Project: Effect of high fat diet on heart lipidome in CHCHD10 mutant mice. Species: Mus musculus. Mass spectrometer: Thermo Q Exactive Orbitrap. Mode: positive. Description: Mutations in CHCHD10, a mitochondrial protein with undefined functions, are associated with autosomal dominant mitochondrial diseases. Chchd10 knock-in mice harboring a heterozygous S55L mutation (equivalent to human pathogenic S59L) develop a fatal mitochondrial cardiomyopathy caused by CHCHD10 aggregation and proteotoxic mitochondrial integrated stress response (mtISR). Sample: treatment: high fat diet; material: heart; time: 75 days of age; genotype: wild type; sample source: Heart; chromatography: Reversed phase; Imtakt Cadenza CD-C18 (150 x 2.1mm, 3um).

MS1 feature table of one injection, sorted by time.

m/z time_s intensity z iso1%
812.6968 1320 2.9e6 1 48
902.7440 1320 1.1e6 1 67
794.6834 1320 8.5e5 1 51
782.6860 1320 6.1e5 1 64
829.7152 1321 3.9e6 1 50
834.6787 1321 3.4e6 1 54
928.7603 1321 7.5e5 1 71
654.5691 1321 6.6e5 - -
850.6532 1321 2.8e5 - -
694.7179 1322 4.5e6 1 50
680.7024 1322 2.1e6 1 45
851.6965 1322 6.0e5 1 56
933.7169 1322 3.2e5 1 64
387.2890 1322 2.6e5 - -
667.6897 1322 2.6e5 - -
906.2586 1325 5.1e6 1 86
680.5823 1325 1.6e6 1 50
596.5968 1325 1.2e6 1 46
742.6349 1325 4.1e5 - -
885.7128 1325 3.9e5 1 48
706.5977 1326 1.4e6 1 46
1055.7265 1326 3.5e5 1 73
993.7511 1326 2.5e5 1 59
1028.7886 1327 2.6e6 1 63
367.3204 1327 2.1e6 1 21
577.5188 1327 1.7e6 1 35
1033.7438 1327 1.4e6 1 68
687.5323 1327 1.4e6 1 42
804.6831 1327 8.8e5 1 54
575.5033 1327 4.2e5 1 38
619.5270 1328 5.9e6 1 37
579.5345 1328 4.7e6 1 39
631.5654 1328 3.6e6 1 42
313.2733 1328 2.1e6 1 20
623.5613 1328 2.0e6 1 36
911.7295 1328 1.4e6 1 48
635.5010 1328 8.5e5 1 41
649.5757 1328 8.2e5 1 51
730.5197 1328 8.1e5 1 41
774.3562 1328 7.8e5 1 38
